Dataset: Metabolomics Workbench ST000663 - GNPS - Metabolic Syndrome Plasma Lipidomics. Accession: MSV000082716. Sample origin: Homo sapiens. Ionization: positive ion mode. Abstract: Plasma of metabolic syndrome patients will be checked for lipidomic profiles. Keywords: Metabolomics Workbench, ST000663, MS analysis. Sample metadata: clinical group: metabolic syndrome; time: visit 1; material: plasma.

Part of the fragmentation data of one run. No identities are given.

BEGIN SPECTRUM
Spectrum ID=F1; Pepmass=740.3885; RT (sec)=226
No.,M/Z,norm. int.
1,88.0780,1
2,88.1137,21
3,365.3200,4
4,381.3009,37
5,382.3011,14
6,680.4151,1
7,740.3859,100
END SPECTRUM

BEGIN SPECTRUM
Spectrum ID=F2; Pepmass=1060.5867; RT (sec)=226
No.,M/Z,norm. int.
1,149.0239,3
2,391.2873,8
3,597.2137,8
4,653.2798,100
5,670.3068,41
6,1060.5859,16
END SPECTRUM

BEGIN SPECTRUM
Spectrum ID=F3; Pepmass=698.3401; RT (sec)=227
No.,M/Z,norm. int.
1,561.2574,2
2,597.2181,2
3,597.2380,5
4,638.2417,2
5,638.2720,3
6,653.2847,19
7,654.3729,2
8,698.3365,100
END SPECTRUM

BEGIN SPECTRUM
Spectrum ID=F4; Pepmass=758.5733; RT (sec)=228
No.,M/Z,norm. int.
1,124.9997,1
2,184.0724,18
3,261.1565,1
4,281.0521,4
5,326.9793,1
6,341.0202,2
7,367.2156,2
8,368.2962,1
9,391.2764,1
10,399.3116,1
11,400.2580,4
12,415.0447,2
13,429.0850,2
14,503.1106,3
15,618.3837,1
16,638.3584,2
17,654.3729,2
18,696.3621,3
19,698.3888,2
20,741.4514,1
21,741.5309,1
22,758.5687,100
END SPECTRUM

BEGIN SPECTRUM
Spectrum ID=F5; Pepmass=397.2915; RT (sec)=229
No.,M/Z,norm. int.
1,71.0905,4
2,88.1186,6
3,113.1325,10
4,149.0230,27
5,150.0275,12
6,155.0267,5
7,155.0420,6
8,173.0387,22
9,191.0570,5
10,216.9514,18
11,234.9625,6
12,256.9612,15
13,274.9784,6
14,285.1662,26
15,298.0848,6
16,323.2204,10
17,323.2438,14
18,325.6537,7
19,337.2352,17
20,379.2993,5
21,380.2151,31
22,397.2890,100
END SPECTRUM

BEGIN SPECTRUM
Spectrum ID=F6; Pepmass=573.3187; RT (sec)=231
No.,M/Z,norm. int.
1,119.0864,14
2,133.0641,4
3,133.1038,8
4,161.1311,41
5,175.1126,8
6,182.1869,2
7,263.1268,5
8,295.2235,8
9,305.1819,4
10,307.1204,3
11,320.9135,2
12,331.2578,2
13,348.9050,2
14,369.3188,9
15,387.3300,9
16,397.2021,5
17,411.1729,2
18,411.1872,3
19,452.9453,2
20,453.1841,3
21,555.4630,3
22,573.3188,100
END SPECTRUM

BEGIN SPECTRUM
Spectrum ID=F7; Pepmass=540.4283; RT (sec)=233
No.,M/Z,norm. int.
1,133.0649,9
2,133.0781,3
3,133.0903,4
4,191.1092,3
5,271.1234,3
6,283.2685,5
7,327.1994,17
8,340.3247,8
9,372.9661,3
10,377.9857,5
11,433.3380,5
12,505.4211,2
13,523.4020,17
14,540.4244,100
END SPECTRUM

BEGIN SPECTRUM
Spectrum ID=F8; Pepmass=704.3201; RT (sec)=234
No.,M/Z,norm. int.
1,343.0182,2
2,357.0797,5
3,387.1344,7
4,575.1528,6
5,631.2301,44
6,631.2534,26
7,669.1854,3
8,687.2809,64
9,687.3038,100
END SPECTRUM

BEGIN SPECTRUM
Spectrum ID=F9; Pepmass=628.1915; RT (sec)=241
No.,M/Z,norm. int.
1,207.0315,4
2,223.0638,26
3,241.0722,3
4,266.9987,17
5,268.9794,5
6,281.0502,18
7,285.0119,4
8,297.0801,7
9,299.0607,5
10,324.9806,4
11,341.0189,14
12,355.0699,99
13,371.1021,100
14,429.0892,14
15,445.1203,33
16,577.1249,2
17,593.1599,3
18,611.1639,4
19,628.1929,54
END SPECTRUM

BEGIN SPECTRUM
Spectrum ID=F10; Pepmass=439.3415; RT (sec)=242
No.,M/Z,norm. int.
1,69.0724,18
2,81.0686,5
3,95.0876,4
4,97.1012,6
5,135.1193,7
6,172.9497,11
7,214.9533,56
8,230.9071,6
9,232.9576,15
10,240.1510,12
11,245.2276,13
12,256.9633,43
13,274.9806,14
14,319.0050,7
15,333.3172,40
16,336.9641,7
17,351.3310,31
18,351.3430,8
19,395.3381,12
20,404.3745,4
21,422.3503,12
22,439.3381,100
END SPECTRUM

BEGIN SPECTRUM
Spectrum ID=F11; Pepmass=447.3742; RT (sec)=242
No.,M/Z,norm. int.
1,95.0876,12
2,136.9415,7
3,149.0216,12
4,169.0878,8
5,212.9317,9
6,236.9739,9
7,264.9541,20
8,290.9772,10
9,298.9760,31
10,386.9672,36
11,387.0297,24
12,387.2097,71
13,406.3152,12
14,411.3605,12
15,429.3328,100
16,429.3663,88
END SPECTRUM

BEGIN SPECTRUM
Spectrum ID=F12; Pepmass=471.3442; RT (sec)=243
No.,M/Z,norm. int.
1,187.0337,26
2,187.0463,10
3,413.2346,4
4,413.2669,55
5,435.3604,6
6,436.3432,8
7,453.3300,26
8,471.3429,100
END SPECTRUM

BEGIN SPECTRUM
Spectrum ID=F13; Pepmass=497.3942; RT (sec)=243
No.,M/Z,norm. int.
1,59.0625,42
2,86.0936,1
3,105.1112,3
4,156.0751,6
5,184.0714,5
6,217.1474,6
7,377.1309,10
8,415.2813,10
9,437.2205,5
10,437.2544,3
11,462.3669,22
12,497.3893,100
END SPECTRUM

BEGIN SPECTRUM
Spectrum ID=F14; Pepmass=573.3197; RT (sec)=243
No.,M/Z,norm. int.
1,59.0669,1
2,117.0735,1
3,119.0858,15
4,133.0645,3
5,133.1035,4
6,159.1154,1
7,161.1312,31
8,175.1076,2
9,263.1270,9
10,295.2264,1
11,295.2370,2
12,307.1130,2
13,392.8655,3
14,397.2022,7
15,408.9143,6
16,439.2481,3
17,453.2263,6
18,513.2441,1
19,556.3004,5
20,573.3221,100
END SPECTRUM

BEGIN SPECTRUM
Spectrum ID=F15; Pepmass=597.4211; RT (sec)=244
No.,M/Z,norm. int.
1,219.1747,1
2,263.2400,3
3,317.1786,10
4,319.1925,4
5,335.1848,3
6,335.3081,1
7,337.2021,2
8,363.2563,1
9,371.2266,1
10,433.2956,1
11,450.3669,3
12,477.3265,3
13,516.4801,3
14,535.2996,2
15,537.3056,2
16,544.4767,9
17,561.4793,5
18,561.4990,6
19,562.4920,22
20,580.4996,9
21,580.5339,2
22,597.4189,100
END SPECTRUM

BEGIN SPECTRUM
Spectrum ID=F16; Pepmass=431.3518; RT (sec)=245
No.,M/Z,norm. int.
1,69.0692,4
2,98.0952,9
3,151.0726,10
4,156.1410,24
5,157.1404,10
6,165.0593,4
7,167.0689,24
8,167.0817,3
9,174.1474,20
10,175.1561,16
11,207.1020,5
12,297.2850,3
13,298.2746,10
14,298.2866,21
15,431.3513,100
END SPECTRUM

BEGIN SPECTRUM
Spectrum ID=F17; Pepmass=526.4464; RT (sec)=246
No.,M/Z,norm. int.
1,88.1141,100
2,89.0603,7
3,133.0789,9
4,136.0609,4
5,177.1147,3
6,327.1986,48
7,473.3504,10
8,473.3903,20
9,509.3980,23
END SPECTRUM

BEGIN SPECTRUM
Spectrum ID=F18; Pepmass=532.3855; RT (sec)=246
No.,M/Z,norm. int.
1,57.0688,5
2,57.0736,8
3,71.0847,2
4,85.0989,2
5,115.0364,2
6,129.0512,5
7,149.1299,6
8,213.1864,7
9,219.2178,3
10,259.1548,11
11,307.2942,18
12,370.3340,4
13,385.2784,4
14,413.2893,9
15,515.3281,41
16,515.3582,46
17,515.3966,10
18,532.3777,100
END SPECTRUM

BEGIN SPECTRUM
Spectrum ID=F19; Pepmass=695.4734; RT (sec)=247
No.,M/Z,norm. int.
1,59.0599,3
2,185.0855,5
3,219.1749,89
4,242.1146,10
5,317.1954,7
6,415.1276,2
7,460.2848,17
8,579.5328,7
9,580.5276,32
10,580.5482,23
11,597.4112,43
12,598.4547,12
13,635.3670,10
14,635.4211,3
15,635.4638,3
16,651.3475,3
17,678.4553,42
18,695.4796,100
END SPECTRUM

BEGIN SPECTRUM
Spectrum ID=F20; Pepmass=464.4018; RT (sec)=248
No.,M/Z,norm. int.
1,74.0977,63
2,117.0738,7
3,149.0501,14
4,151.0770,6
5,165.0831,9
6,166.0927,12
7,204.1124,7
8,205.1204,7
9,207.0350,8
10,223.0579,9
11,281.0515,22
12,341.0128,8
13,343.0092,15
14,355.0718,78
15,357.0854,8
16,365.3199,10
17,429.0855,23
18,429.3737,45
19,431.0928,24
20,444.3780,7
21,446.3845,100
22,447.3681,46
END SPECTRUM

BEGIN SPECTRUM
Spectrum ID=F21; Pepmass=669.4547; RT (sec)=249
No.,M/Z,norm. int.
1,119.0842,26
2,120.0892,12
3,133.0653,10
4,195.1155,5
5,219.1734,100
6,235.1489,8
7,236.1563,6
8,237.1637,40
9,238.1686,24
10,279.0930,38
11,279.1172,7
12,283.2616,14
13,413.1932,12
14,414.1959,20
15,415.2062,8
16,416.1995,5
17,416.2285,9
18,547.1722,6
19,596.3694,22
20,609.4041,6
21,652.3669,67
22,669.4520,98
END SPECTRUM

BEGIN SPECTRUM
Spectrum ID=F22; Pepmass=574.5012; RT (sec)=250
No.,M/Z,norm. int.
1,135.1157,4
2,149.1311,4
3,153.1303,5
4,161.1324,5
5,163.1494,4
6,191.1781,3
7,213.1822,3
8,227.1922,7
9,241.2134,4
10,255.2326,4
11,269.2461,6
12,283.2631,5
13,307.3185,3
14,311.2944,3
15,401.4193,12
16,419.4247,49
17,437.4361,88
18,465.4284,49
19,483.4385,7
20,521.4528,16
21,539.4631,39
22,557.4704,100
END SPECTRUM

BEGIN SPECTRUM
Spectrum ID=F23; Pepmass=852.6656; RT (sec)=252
No.,M/Z,norm. int.
1,414.2745,4
2,415.3494,6
3,427.3490,7
4,444.3811,31
5,444.4054,8
6,461.3514,3
7,461.3712,2
8,462.3940,100
9,852.6598,13
END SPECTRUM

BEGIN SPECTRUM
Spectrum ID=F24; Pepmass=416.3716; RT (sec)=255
No.,M/Z,norm. int.
1,199.0769,46
2,299.1605,16
3,399.2398,27
4,399.2547,100
5,399.3274,45
6,399.3571,18
7,399.3923,5
END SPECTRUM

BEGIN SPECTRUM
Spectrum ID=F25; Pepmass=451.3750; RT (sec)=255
No.,M/Z,norm. int.
1,59.0634,100
2,60.0711,3
3,60.0864,3
4,83.0548,6
5,95.0891,7
6,153.1299,21
7,199.0444,5
8,253.2722,5
9,274.9715,11
10,299.2557,12
END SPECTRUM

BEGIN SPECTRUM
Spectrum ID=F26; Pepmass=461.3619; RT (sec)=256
No.,M/Z,norm. int.
1,173.0928,10
2,183.0576,15
3,193.1276,5
4,364.3521,14
5,387.1826,30
6,417.0349,15
7,419.3558,100
8,443.3388,32
END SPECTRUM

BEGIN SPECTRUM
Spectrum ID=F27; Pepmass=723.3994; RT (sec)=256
No.,M/Z,norm. int.
1,59.0622,6
2,133.0627,1
3,345.4144,1
4,619.1090,1
5,619.4003,4
6,621.3947,6
7,663.3647,11
8,721.0922,3
9,723.4014,100
END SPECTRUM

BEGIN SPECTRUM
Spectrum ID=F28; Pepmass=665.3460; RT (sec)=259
No.,M/Z,norm. int.
1,119.0856,31
2,133.0647,18
3,235.1449,4
4,235.1618,3
5,237.1642,46
6,249.1303,4
7,279.1219,11
8,307.1169,8
9,315.1327,3
10,369.2101,3
11,397.2053,3
12,411.1799,11
13,413.1942,4
14,429.1814,6
15,441.1842,4
16,441.1935,6
17,531.2846,4
18,545.2501,7
19,545.2737,3
20,603.4421,10
21,605.4426,4
22,665.3501,100
END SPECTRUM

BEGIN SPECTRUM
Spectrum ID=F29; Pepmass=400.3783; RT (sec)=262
No.,M/Z,norm. int.
1,57.0735,1
2,88.1111,5
3,88.1213,1
4,98.0968,7
5,116.1068,7
6,134.1222,5
7,325.3028,3
8,325.3163,13
9,383.2008,1
10,400.3765,100
END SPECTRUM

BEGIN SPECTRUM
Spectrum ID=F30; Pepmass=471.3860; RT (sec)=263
No.,M/Z,norm. int.
1,188.1024,1
2,301.1434,6
3,369.0004,3
4,411.0801,5
5,413.2654,37
6,453.3813,47
7,453.4032,7
8,471.3922,100
END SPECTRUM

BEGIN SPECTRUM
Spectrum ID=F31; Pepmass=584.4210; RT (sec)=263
No.,M/Z,norm. int.
1,88.1170,2
2,109.1028,3
3,133.0953,4
4,145.0595,2
5,145.0986,3
6,158.0776,2
7,159.1209,2
8,160.0879,11
9,181.1275,2
10,194.1227,2
11,197.1330,4
12,208.1309,3
13,211.1419,2
14,217.1580,2
15,235.1482,2
16,286.1926,12
17,364.2751,9
18,365.2524,3
19,412.2829,3
20,497.2891,4
21,566.4069,2
22,584.4202,100
END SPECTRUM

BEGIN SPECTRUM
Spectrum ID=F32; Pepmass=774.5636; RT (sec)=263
No.,M/Z,norm. int.
1,184.0730,24
2,756.5519,66
3,774.5596,100
END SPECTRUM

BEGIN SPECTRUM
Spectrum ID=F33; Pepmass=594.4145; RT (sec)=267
No.,M/Z,norm. int.
1,119.0848,35
2,184.0748,20
3,263.2334,12
4,279.2326,41
5,326.8970,7
6,391.2921,8
7,400.3805,8
8,405.3755,8
9,435.3337,9
10,457.0118,10
11,475.0097,9
12,492.2941,9
13,505.0666,21
14,523.4527,21
15,541.4591,20
16,559.3649,18
17,559.4639,100
18,577.3842,79
19,577.4678,20
20,577.4872,19
21,577.5081,19
22,594.4172,80
END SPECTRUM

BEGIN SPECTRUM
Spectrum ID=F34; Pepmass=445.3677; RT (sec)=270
No.,M/Z,norm. int.
1,133.1040,7
2,149.0960,2
3,165.0913,29
4,175.1112,5
5,177.0937,3
6,203.1107,3
7,217.1233,6
8,219.1369,6
9,221.1187,9
10,235.1500,9
11,245.1522,6
12,417.3412,4
13,427.3416,42
14,445.3619,100
END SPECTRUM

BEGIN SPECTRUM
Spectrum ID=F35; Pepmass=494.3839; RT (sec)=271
No.,M/Z,norm. int.
1,102.1288,2
2,104.0745,1
3,114.0517,2
4,125.0578,3
5,170.0855,2
6,360.3311,2
7,376.2834,3
8,388.3513,2
9,404.3437,4
10,404.3618,1
11,405.3642,15
12,415.3584,2
13,416.3571,1
14,436.3156,11
15,447.3390,8
16,448.3833,1
17,458.3570,1
18,476.2928,2
19,476.3516,1
20,476.3711,8
21,477.3113,4
22,494.3850,100
END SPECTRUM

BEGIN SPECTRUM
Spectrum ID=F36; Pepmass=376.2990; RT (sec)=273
No.,M/Z,norm. int.
1,149.1307,3
2,155.1149,3
3,195.9177,12
4,255.9587,3
5,256.9616,31
6,267.2668,3
7,359.3163,38
8,372.2483,4
9,374.2744,25
10,376.2973,100
END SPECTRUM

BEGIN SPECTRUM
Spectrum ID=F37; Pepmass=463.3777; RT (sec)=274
No.,M/Z,norm. int.
1,69.0742,3
2,177.0865,11
3,179.0697,11
4,217.1263,3
5,281.0507,2
6,385.3504,16
7,403.3625,43
8,427.3565,8
9,427.3755,6
10,428.2473,42
11,445.3663,100
12,445.3896,9
13,446.1281,13
14,463.3717,67
END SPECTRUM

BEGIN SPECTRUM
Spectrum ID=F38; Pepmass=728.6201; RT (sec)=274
No.,M/Z,norm. int.
1,113.1336,4
2,149.0232,33
3,167.0337,12
4,261.1488,4
5,279.1585,12
6,391.2853,100
END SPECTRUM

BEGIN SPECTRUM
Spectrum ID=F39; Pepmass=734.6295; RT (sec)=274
No.,M/Z,norm. int.
1,155.0318,2
2,173.0403,9
3,184.0712,2
4,285.1678,15
5,327.0758,8
6,344.3467,4
7,397.2924,100
8,415.2996,26
9,716.4777,7
10,734.6230,54
END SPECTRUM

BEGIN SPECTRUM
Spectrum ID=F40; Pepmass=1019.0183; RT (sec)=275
No.,M/Z,norm. int.
1,343.3502,2
2,344.3499,100
3,681.4833,3
4,681.6830,82
5,1019.0134,15
END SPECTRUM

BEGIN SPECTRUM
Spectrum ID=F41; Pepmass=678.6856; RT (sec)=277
No.,M/Z,norm. int.
1,184.0748,88
2,185.0797,20
3,186.0815,10
4,304.3014,18
5,321.3096,11
6,323.3264,25
7,338.3463,53
8,339.3433,86
9,340.3528,84
10,341.0978,98
11,341.1197,8
12,341.3555,31
13,341.3796,15
14,572.2630,10
15,605.3242,46
16,616.2642,5
17,618.4329,23
18,618.4627,35
19,619.4513,10
20,633.3470,11
21,643.4725,16
22,678.6846,100
END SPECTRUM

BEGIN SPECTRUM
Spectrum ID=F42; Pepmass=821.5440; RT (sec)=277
No.,M/Z,norm. int.
1,184.0730,3
2,219.1752,19
3,266.1205,3
4,350.1710,46
5,568.3370,45
6,655.3943,7
7,730.4376,3
8,748.4467,8
9,759.2650,3
10,761.4888,7
11,786.5058,100
12,804.5146,18
13,821.5409,73
END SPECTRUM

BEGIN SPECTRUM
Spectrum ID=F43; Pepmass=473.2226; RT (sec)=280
No.,M/Z,norm. int.
1,147.0206,13
2,147.1165,4
3,165.0308,5
4,210.9916,3
5,229.0020,5
6,305.0347,6
7,361.0964,13
8,417.1600,100
9,473.2228,38
END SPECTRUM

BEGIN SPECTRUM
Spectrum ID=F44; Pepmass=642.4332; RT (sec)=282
No.,M/Z,norm. int.
1,119.0848,11
2,279.1148,4
3,453.1230,6
4,509.1839,9
5,511.1874,4
6,512.1930,10
7,513.1970,14
8,565.2491,3
9,567.2582,2
10,568.2459,5
11,568.2709,3
12,569.2615,18
13,621.3113,7
14,624.3008,2
15,624.3231,8
16,625.3206,100
17,625.4092,33
18,625.4543,3
19,642.4316,16
END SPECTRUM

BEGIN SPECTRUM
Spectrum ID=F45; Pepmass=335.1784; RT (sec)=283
No.,M/Z,norm. int.
1,57.0755,7
2,149.0272,30
3,159.0738,7
4,197.0375,10
5,223.0489,11
6,243.1739,20
7,255.1669,3
8,271.2025,6
9,279.1071,32
10,283.1439,3
11,335.1801,100
END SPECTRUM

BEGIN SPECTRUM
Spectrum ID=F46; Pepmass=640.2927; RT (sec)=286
No.,M/Z,norm. int.
1,223.0525,4
2,224.0554,3
3,272.2091,2
4,279.1145,3
5,280.1184,4
6,335.1765,3
7,336.1804,4
8,337.1829,3
9,453.1211,2
10,454.1265,7
11,455.1289,6
12,509.1848,5
13,510.1889,18
14,511.1916,25
15,566.2507,10
16,567.2534,23
17,622.3136,23
18,623.3150,100
END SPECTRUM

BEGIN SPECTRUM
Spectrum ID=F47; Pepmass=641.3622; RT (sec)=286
No.,M/Z,norm. int.
1,223.0533,2
2,224.0546,2
3,280.1190,2
4,281.1213,2
5,337.1813,2
6,455.1266,4
7,456.1294,3
8,510.1869,4
9,511.1930,15
10,512.1925,17
11,567.2545,7
12,568.2546,15
13,623.3137,21
14,624.3193,100
END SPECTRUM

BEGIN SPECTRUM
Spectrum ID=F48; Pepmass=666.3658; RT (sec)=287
No.,M/Z,norm. int.
1,335.1779,2
2,397.0602,2
3,433.1575,2
4,509.1792,10
5,565.2407,4
6,621.3090,70
7,664.2513,2
8,666.3628,100
END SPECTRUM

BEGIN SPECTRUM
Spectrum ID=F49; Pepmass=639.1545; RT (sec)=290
No.,M/Z,norm. int.
1,215.1431,3
2,223.0520,12
3,271.2058,6
4,279.1147,10
5,280.1180,2
6,335.1773,10
7,336.1807,3
8,397.0601,3
9,453.1229,16
10,454.1262,5
11,509.1854,48
12,510.1887,23
13,565.2479,29
14,566.2510,19
15,621.3100,100
16,622.3140,88
END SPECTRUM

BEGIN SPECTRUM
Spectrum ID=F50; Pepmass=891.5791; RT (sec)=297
No.,M/Z,norm. int.
1,163.1136,7
2,184.0757,4
3,217.1564,6
4,219.1741,66
5,306.1024,6
6,429.2320,6
7,468.2222,6
8,519.1991,24
9,524.2729,38
10,575.2632,20
11,575.2803,4
12,631.3220,61
13,687.3889,23
14,687.4279,5
15,688.4166,13
16,729.6873,4
17,743.4575,34
18,744.4445,5
19,816.5502,6
20,818.4805,4
21,831.2129,5
22,891.5739,100
END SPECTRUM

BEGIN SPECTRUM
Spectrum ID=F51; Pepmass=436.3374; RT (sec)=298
No.,M/Z,norm. int.
1,57.0712,21
2,71.0852,11
3,85.1032,5
4,127.1534,6
5,149.0240,99
6,167.0334,23
7,275.1660,23
8,289.9890,7
9,293.1822,7
10,391.2718,8
11,391.2915,22
12,419.3171,100
13,436.3424,45
END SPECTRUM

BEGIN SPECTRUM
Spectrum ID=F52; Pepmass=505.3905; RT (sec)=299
No.,M/Z,norm. int.
1,59.0646,3
2,137.0597,4
3,149.0195,4
4,167.0707,8
5,193.1257,2
6,333.2378,3
7,373.3035,9
8,399.3716,6
9,417.3780,39
10,427.3603,16
11,445.3692,44
12,447.4049,6
13,487.3847,7
14,505.3839,100
END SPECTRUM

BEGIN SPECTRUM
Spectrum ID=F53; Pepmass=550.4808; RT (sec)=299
No.,M/Z,norm. int.
1,88.1131,55
2,170.1145,2
3,204.9833,3
4,284.1282,2
5,286.1002,6
6,298.1132,2
7,308.1320,3
8,318.1087,5
9,326.1328,5
10,326.1500,5
11,335.1109,4
12,489.2544,3
13,489.9337,3
14,490.2367,4
15,490.2523,20
16,497.4078,7
17,508.2532,5
18,515.4473,5
19,522.3720,3
20,533.3743,4
21,548.6993,4
22,550.4827,100
END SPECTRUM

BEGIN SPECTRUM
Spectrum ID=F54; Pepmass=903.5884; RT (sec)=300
No.,M/Z,norm. int.
1,149.0264,2
2,219.1738,9
3,287.2328,3
4,339.2893,2
5,361.2749,6
6,362.2831,2
7,391.2878,11
8,413.2539,3
9,441.2918,12
10,441.3342,2
11,485.3654,6
12,552.3474,20
13,624.4961,8
14,625.4911,4
15,626.5031,6
16,770.5093,15
17,770.5370,4
18,798.4985,2
19,841.4854,8
20,868.5489,22
21,886.5693,12
22,903.5798,100
END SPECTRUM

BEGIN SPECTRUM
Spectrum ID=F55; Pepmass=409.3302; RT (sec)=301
No.,M/Z,norm. int.
1,57.0729,8
2,71.0907,4
3,121.0284,3
4,135.0785,4
5,149.0240,100
6,150.0273,60
7,151.0747,7
8,165.0905,5
9,167.0330,19
10,168.0472,8
11,177.0836,4
12,177.0929,3
13,191.1039,4
14,193.1286,4
15,215.0418,3
16,262.1521,2
17,265.1840,5
18,279.1977,6
19,280.1519,5
20,280.1701,5
21,392.2875,58
22,409.3305,28
END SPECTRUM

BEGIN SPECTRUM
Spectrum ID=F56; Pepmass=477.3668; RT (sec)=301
No.,M/Z,norm. int.
1,59.0610,44
2,59.0672,54
3,59.0748,18
4,417.3041,24
5,460.2820,100
END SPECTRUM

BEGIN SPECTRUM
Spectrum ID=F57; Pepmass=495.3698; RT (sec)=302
No.,M/Z,norm. int.
1,125.0588,8
2,153.0543,25
3,157.0497,2
4,169.0462,6
5,374.9355,5
6,375.3354,2
7,413.2605,9
8,413.2838,3
9,419.3533,100
10,495.3705,65
END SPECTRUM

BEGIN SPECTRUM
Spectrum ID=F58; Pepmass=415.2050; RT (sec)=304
No.,M/Z,norm. int.
1,123.0807,12
2,151.0769,100
3,165.0879,10
4,175.1121,15
5,177.0912,17
6,177.1083,20
7,191.1115,64
8,205.1261,40
9,303.0833,23
10,397.3206,29
11,415.2056,34
END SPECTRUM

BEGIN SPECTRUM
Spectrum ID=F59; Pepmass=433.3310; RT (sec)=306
No.,M/Z,norm. int.
1,57.0743,27
2,71.0872,14
3,85.1002,3
4,141.1635,15
5,149.0250,50
6,289.1879,10
7,416.2514,29
8,433.3270,100
END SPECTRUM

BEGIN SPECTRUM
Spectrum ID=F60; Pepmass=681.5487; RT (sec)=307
No.,M/Z,norm. int.
1,331.1325,1
2,363.2619,1
3,377.0922,1
4,387.1935,3
5,433.1515,2
6,468.4749,4
7,474.4695,4
8,492.4825,1
9,498.4883,18
10,509.1742,1
11,516.4964,1
12,561.3491,7
13,583.2444,2
14,583.2708,1
15,620.4741,1
16,621.3220,4
17,622.4746,37
18,639.3184,12
19,681.5498,100
END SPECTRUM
